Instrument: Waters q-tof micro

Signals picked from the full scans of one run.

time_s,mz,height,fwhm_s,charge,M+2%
475,1008.812,2.8e3,6,-,-
475,855.739,2.3e3,1,-,-
475,943.768,1.7e3,2,-,-
476,981.790,5.7e3,8,1,29
476,1017.862,2.8e3,6,1,29
476,1024.778,2.3e3,2,1,-
476,158.965,1.6e3,4,-,-
476,960.825,3.4e3,4,-,-
476,998.766,3.1e3,6,1,-
476,957.780,2.3e3,2,-,-
476,967.842,2.3e3,2,-,-
476,954.829,2.3e3,3,-,-
476,801.690,1.5e3,3,-,-
476,943.781,2.8e3,2,-,-
477,1051.915,3.0e3,3,1,-
477,918.755,1.8e3,4,-,-
477,969.804,1.8e3,3,-,-
477,912.802,1.1e4,10,-,-
477,918.769,2.3e3,4,-,-
477,1052.913,1.5e3,3,-,-
477,929.844,4.1e3,2,-,-
477,640.602,1.9e3,3,-,-
478,878.804,5.8e3,7,-,-
478,908.778,2.6e3,3,-,-
478,957.769,1.8e3,2,-,-
478,798.739,1.6e3,1,-,-
478,1051.895,1.6e3,2,-,-
478,882.773,4.1e3,5,-,-
479,577.519,5.5e3,7,1,-
479,856.752,3.8e3,1,1,-
479,1028.865,3.4e3,5,1,49
479,1025.877,2.7e3,4,1,-
479,930.837,3.2e3,2,-,-
479,551.501,1.8e3,5,1,-
479,964.830,4.4e3,6,-,-
479,865.784,3.9e3,4,-,-
479,549.488,3.1e3,4,1,-
479,938.818,7.9e3,7,-,-
479,671.573,3.1e3,2,1,-
479,523.468,2.4e3,3,-,-
479,666.617,5.0e3,3,1,22
479,1024.870,2.9e3,3,-,-
479,946.747,2.0e3,1,-,-
480,838.769,4.5e3,2,1,-
480,578.516,1.5e3,5,-,-
480,817.667,7.0e3,2,1,18
480,998.852,4.5e3,3,1,23
480,908.801,2.3e3,3,-,-
480,883.790,2.0e3,4,-,-
480,944.776,1.5e3,4,1,-
480,856.725,1.5e3,2,-,-
480,1025.858,1.4e3,2,-,-
480,969.852,2.6e3,2,-,-
480,1007.798,1.4e3,4,-,-
481,990.841,1.8e3,4,-,-
481,887.769,1.4e3,3,-,-
481,852.780,2.7e3,3,-,-
481,697.589,3.6e3,3,1,-
481,692.633,8.1e3,3,1,20
481,934.799,1.8e3,2,-,-
481,882.799,1.4e3,4,-,-
482,909.796,1.6e3,4,-,-
482,908.755,1.9e3,3,-,-
482,972.749,3.4e3,3,-,-
482,934.831,1.8e3,2,-,-
482,996.869,2.3e3,4,1,48
483,971.746,4.0e3,3,-,-
483,970.855,7.0e3,3,1,-
483,946.725,2.2e3,3,-,-
483,945.729,4.8e3,2,1,-
483,913.794,3.5e3,1,-,-
483,930.765,3.6e3,2,-,-
483,995.859,2.4e3,4,-,-
483,972.858,1.7e3,3,-,-
484,993.859,9.3e3,7,-,-
484,723.605,8.3e3,3,1,17
484,701.619,1.9e3,2,1,-
484,973.761,1.2e4,8,-,-
484,739.579,4.5e3,2,1,-
484,882.778,1.5e3,2,-,-
484,1064.898,2.6e3,5,1,-
484,982.868,2.5e3,2,1,-
484,985.825,1.7e3,4,-,-
484,383.330,1.6e3,3,1,-
484,994.863,7.0e3,7,-,-
484,996.851,1.5e3,2,-,-
485,785.696,2.0e3,3,1,-
485,831.679,1.5e3,3,1,-
485,507.474,1.4e3,3,1,-
485,960.828,4.1e3,2,1,16
485,780.745,3.6e3,3,1,20
485,934.786,2.7e3,2,-,-
485,722.509,1.8e3,16,-,-
485,785.707,1.6e3,1,-,-
485,934.773,1.5e3,2,-,-
485,930.837,4.9e3,9,-,-
485,481.459,3.3e3,2,1,-
485,885.718,1.9e3,4,1,-
485,326.380,1.5e3,2,-,-
485,910.736,3.0e3,6,-,-
485,697.591,1.7e3,3,1,-
485,827.730,1.5e3,1,-,-
486,891.813,4.3e3,7,-,-
486,481.463,4.1e3,3,1,-
486,883.717,7.7e3,5,1,-
486,908.791,4.1e3,1,-,-
486,1006.873,3.7e3,7,-,-
486,950.823,2.6e3,3,-,-
486,754.729,2.5e3,2,1,-
486,939.808,2.2e3,2,-,-
486,790.558,2.0e3,15,-,-
486,1019.876,3.6e3,6,1,-
486,721.506,3.2e3,26,-,-
486,759.686,2.6e3,2,1,-
486,806.756,1.4e3,4,-,-
486,999.776,4.4e3,7,1,-
486,960.847,1.6e3,1,-,-
486,841.729,1.0e4,3,1,13
486,983.805,7.1e3,6,1,29
486,857.700,5.6e3,3,1,28
486,909.735,4.9e3,4,-,-
486,765.591,2.0e3,2,-,-
487,744.667,8.3e3,3,1,-
487,893.758,7.5e3,6,1,-
487,995.869,2.1e3,4,1,-
487,936.823,1.9e3,3,-,-
488,908.803,8.5e3,3,1,-
488,974.765,8.2e3,8,1,19
488,913.769,4.4e3,2,-,-
488,770.685,2.6e3,2,1,36
488,935.820,1.8e3,4,-,-
488,1034.848,1.8e3,3,1,52
488,879.740,6.0e3,3,-,-
488,959.799,4.7e3,3,-,-
488,815.711,4.6e3,3,1,-
488,909.727,3.5e3,3,-,-
488,831.685,2.6e3,3,-,-
488,949.831,2.0e3,1,-,-
488,913.757,3.2e3,2,-,-
488,929.740,2.5e3,4,-,-
488,934.818,2.4e3,2,-,-
488,966.840,1.8e3,1,-,-
488,1004.864,7.8e3,8,1,-
488,887.749,3.7e3,2,-,-
488,1009.818,2.9e3,4,-,-
489,882.788,7.1e3,2,1,-
489,884.716,3.0e3,3,-,-
489,895.707,3.0e3,1,1,-
489,1030.880,2.7e3,6,1,-
489,903.718,2.4e3,3,1,-
489,961.760,1.8e3,3,-,-
489,923.813,1.7e3,2,-,-
489,895.748,3.0e3,1,-,-
489,1025.790,2.5e3,4,1,40
489,1010.823,2.0e3,4,-,-
489,1007.865,1.5e3,3,1,48
489,839.771,2.2e3,2,-,-
489,962.767,2.0e3,4,1,-
489,945.789,3.0e3,3,1,-
489,865.776,1.7e3,1,-,-
490,940.832,8.9e3,7,-,-
490,919.772,4.5e3,4,1,-
490,935.749,3.3e3,6,1,-
490,721.506,3.2e3,7,-,-
490,884.790,1.9e3,3,-,-
490,860.804,1.8e3,5,-,-
490,909.791,5.6e3,2,-,-
490,961.770,2.9e3,3,-,-
490,860.787,1.5e3,2,-,-
490,839.747,2.0e3,2,1,-
490,1079.943,2.0e3,3,1,-
490,971.809,1.8e3,3,-,-
490,986.850,4.3e3,3,1,21
490,835.797,3.8e3,3,-,-
490,813.724,1.8e3,2,-,-
491,808.775,4.7e3,3,-,-
491,834.790,4.3e3,3,1,-
491,1057.904,1.5e3,4,-,-
491,855.728,2.6e3,2,1,-
491,945.775,1.9e3,3,-,-
491,884.802,3.3e3,4,-,-
491,809.777,2.8e3,2,-,-
491,912.859,1.5e3,1,-,-
491,893.763,2.6e3,1,-,-
492,909.779,1.0e4,6,-,-
492,1031.870,1.8e3,2,-,-
492,960.827,2.1e3,1,-,-
492,951.827,1.6e3,1,-,-
492,925.751,7.8e3,5,-,-
492,992.863,2.2e3,2,-,-
492,966.848,4.7e3,7,-,-
492,958.869,3.0e3,2,1,-
492,859.783,1.8e3,2,-,-
492,858.785,1.7e3,3,-,-
492,959.890,1.5e3,3,-,-
492,932.856,8.6e3,4,-,-
492,920.839,3.2e3,4,-,-
492,1053.920,2.2e3,2,-,-
493,603.535,3.6e3,4,1,-
493,960.847,3.0e3,2,-,-
493,938.839,1.6e3,5,-,-
493,910.818,1.1e4,3,1,28
493,975.754,2.5e3,3,-,-
493,946.841,2.0e3,3,-,-
494,933.864,3.1e3,4,-,-
494,906.837,1.2e4,4,-,-
494,936.837,2.1e3,6,-,-
494,859.767,1.6e3,3,-,-
494,577.519,9.2e3,3,1,-
494,889.755,2.2e3,2,1,-
494,1031.892,1.6e3,3,-,-
495,907.872,1.6e3,2,-,-
495,992.859,1.6e3,3,-,-
495,995.862,2.7e3,1,-,-
495,996.883,1.7e3,2,-,-
495,976.792,1.8e3,2,-,-
495,866.804,1.1e4,8,1,11
495,579.533,2.2e3,2,1,-
495,551.504,7.7e3,3,1,11
496,889.804,1.9e3,3,-,-
496,663.453,8.1e3,8,-,-
496,858.794,3.3e3,3,1,-
496,367.334,1.6e3,5,-,-
496,937.837,2.0e3,8,-,-
497,673.588,1.1e4,2,1,10
497,669.635,5.7e3,3,-,-
497,161.133,4.5e3,3,1,-
497,978.868,2.2e3,2,-,-
497,1019.946,2.1e3,2,1,-
497,135.117,2.7e3,3,1,-
497,147.117,2.7e3,3,-,-
497,175.148,2.2e3,3,-,-
497,287.273,1.8e3,3,-,-
497,203.179,1.8e3,3,-,-
497,189.164,1.5e3,3,-,-
498,969.859,7.7e3,13,1,-
498,243.211,2.4e3,3,-,-
498,962.844,2.3e3,2,-,-
498,999.885,1.5e3,3,1,-
498,699.604,5.0e3,3,1,-
498,149.132,2.1e3,3,-,-
498,914.808,1.7e3,3,-,-
498,694.650,7.0e3,3,1,23
498,259.241,1.6e3,3,-,-
498,1021.890,2.0e3,7,1,-
498,817.766,1.7e3,5,-,-
499,834.791,8.8e3,6,-,-
499,985.819,5.0e3,7,1,-
499,383.326,2.2e3,3,1,-
499,998.894,1.6e3,1,-,-
499,720.665,8.1e3,4,1,19
499,923.751,6.5e3,2,-,-
499,921.789,5.9e3,5,-,-
499,561.520,1.5e3,4,-,-
499,790.559,1.5e3,4,-,-
499,1006.880,7.5e3,6,1,39
499,844.739,2.4e3,2,-,-
499,861.808,3.5e3,5,-,-
499,1002.786,1.9e3,2,1,-
499,561.525,1.9e3,3,-,-
499,835.794,5.2e3,6,1,-
499,843.746,4.6e3,2,-,-
499,922.792,4.2e3,4,-,-
499,1011.834,2.1e3,7,1,-
500,975.778,7.8e3,4,-,-
500,995.877,6.2e3,5,1,-
500,725.617,4.2e3,2,1,17
500,746.681,3.7e3,3,1,-
500,840.735,1.8e3,2,-,-
500,860.807,5.4e3,4,-,-
500,725.623,4.6e3,3,-,-
500,919.846,3.3e3,3,-,-
500,897.718,2.4e3,3,-,-
500,741.595,1.8e3,2,1,-
500,751.638,1.5e3,2,-,-
500,535.508,3.6e3,3,1,-
500,849.800,2.5e3,4,-,-
500,888.826,1.6e3,6,-,-
500,808.775,8.3e3,3,1,28
500,813.730,6.7e3,3,1,18
500,976.783,5.0e3,3,-,-
500,829.710,4.6e3,2,1,-
500,1001.792,3.0e3,7,-,-
500,913.754,2.7e3,4,-,-
500,951.762,2.4e3,11,-,-
500,911.747,8.4e3,4,-,-
500,942.847,5.5e3,8,-,-
500,937.763,3.8e3,4,1,-
500,563.540,3.3e3,4,-,-
500,863.808,1.8e3,2,-,-
500,1027.811,1.7e3,4,-,-
500,871.703,1.5e3,2,1,-
501,791.748,2.6e3,3,-,-
501,949.760,8.5e3,14,1,30
501,1033.896,2.5e3,4,1,-
501,947.797,2.0e3,5,-,-
501,765.735,1.6e3,2,-,-
501,912.749,4.3e3,4,-,-
501,787.713,3.7e3,2,-,-
501,836.795,3.2e3,3,-,-
501,1027.802,1.9e3,2,1,-
501,783.753,1.5e3,2,1,-
501,869.757,1.2e4,3,1,-
501,1040.899,6.8e3,3,1,25
501,1066.916,4.1e3,3,1,26
501,537.523,3.8e3,4,1,-
501,509.492,3.1e3,2,1,-
501,878.832,1.7e3,2,-,-
501,803.684,1.6e3,3,1,-
501,823.782,1.4e3,3,-,-
502,1032.893,3.2e3,5,-,-
502,867.808,2.5e3,1,-,-
502,912.852,1.6e3,2,1,-
502,772.696,5.3e3,2,1,-
502,782.759,3.4e3,2,1,19
502,875.815,2.4e3,6,-,-
502,1002.796,2.2e3,5,1,-
502,788.716,1.9e3,2,1,-
502,708.510,1.5e3,9,1,-
502,885.731,8.0e3,3,1,23
502,855.722,3.8e3,2,-,-
502,843.734,3.6e3,3,-,-
502,884.797,2.1e3,5,1,-
502,777.656,1.6e3,3,1,-
502,886.810,2.1e3,3,1,-
502,886.824,2.6e3,3,-,-
502,914.868,1.7e3,1,-,-
503,839.731,2.6e3,3,1,-
503,937.850,1.5e3,2,-,-
503,839.782,1.1e4,2,-,-
503,843.742,5.3e3,3,1,-
503,859.711,3.6e3,3,1,-
503,976.779,3.1e3,2,-,-
503,941.809,1.8e3,2,-,-
503,326.378,1.5e3,18,-,-
503,936.828,3.2e3,4,-,-
503,923.738,3.1e3,3,-,-
503,840.804,1.5e3,2,-,-
503,944.845,3.0e3,2,-,-
503,968.859,2.7e3,8,-,-
503,938.848,2.0e3,4,-,-
503,931.750,1.7e3,2,-,-
504,915.777,2.9e3,3,-,-
504,973.820,1.9e3,4,-,-
504,924.736,1.6e3,2,-,-
504,1040.887,1.8e3,2,-,-
504,962.856,1.4e3,2,-,-
504,947.815,2.3e3,1,-,-
504,867.778,2.5e3,2,1,-
504,963.777,1.9e3,6,-,-
505,917.809,6.5e3,2,-,-
505,962.809,1.8e3,2,-,-
505,862.814,3.6e3,7,1,-
505,869.747,2.1e3,2,-,-
505,912.833,7.5e3,7,1,-
505,841.757,2.1e3,3,1,-
505,980.844,1.8e3,2,-,-
505,857.731,1.7e3,2,1,-
505,940.861,1.5e3,3,-,-
505,836.804,4.2e3,2,1,-
505,963.820,2.3e3,8,-,-
505,918.790,1.9e3,1,1,-
505,892.772,1.8e3,2,-,-
505,919.821,1.7e3,3,-,-
506,970.875,1.9e3,1,-,-
506,921.799,1.6e3,3,-,-
506,971.875,9.5e3,5,1,-
506,892.788,2.7e3,2,-,-
506,936.808,1.2e4,5,1,-
506,952.779,9.7e3,5,1,17
506,886.820,7.3e3,3,1,-
506,918.827,2.6e3,2,-,-
506,938.848,3.9e3,3,1,-
506,997.890,2.9e3,11,-,-
506,195.122,1.5e3,11,-,-
507,977.790,4.6e3,8,1,-
507,908.837,2.7e3,1,-,-
507,1032.883,2.0e3,3,-,-
508,960.885,2.6e3,4,-,-
508,984.887,4.6e3,7,-,-
508,948.865,1.9e3,3,-,-
508,988.845,1.9e3,5,-,-
508,577.515,1.7e3,5,-,-
508,934.874,5.3e3,3,-,-
508,605.549,2.0e3,3,1,-
508,902.737,1.7e3,2,-,-
508,960.824,1.5e3,6,-,-
509,998.888,1.9e3,7,-,-
509,861.800,1.5e3,4,-,-
509,664.458,2.7e3,6,-,-
509,917.801,2.7e3,2,-,-
509,579.535,3.5e3,3,1,-
509,411.398,1.9e3,4,-,-
509,909.879,1.7e3,2,-,-
509,959.895,1.6e3,2,-,-
509,790.562,1.4e3,3,-,-
509,860.793,2.2e3,1,-,-
510,982.880,1.2e4,7,1,-
510,367.335,1.6e3,4,-,-
510,1009.898,4.4e3,9,1,-
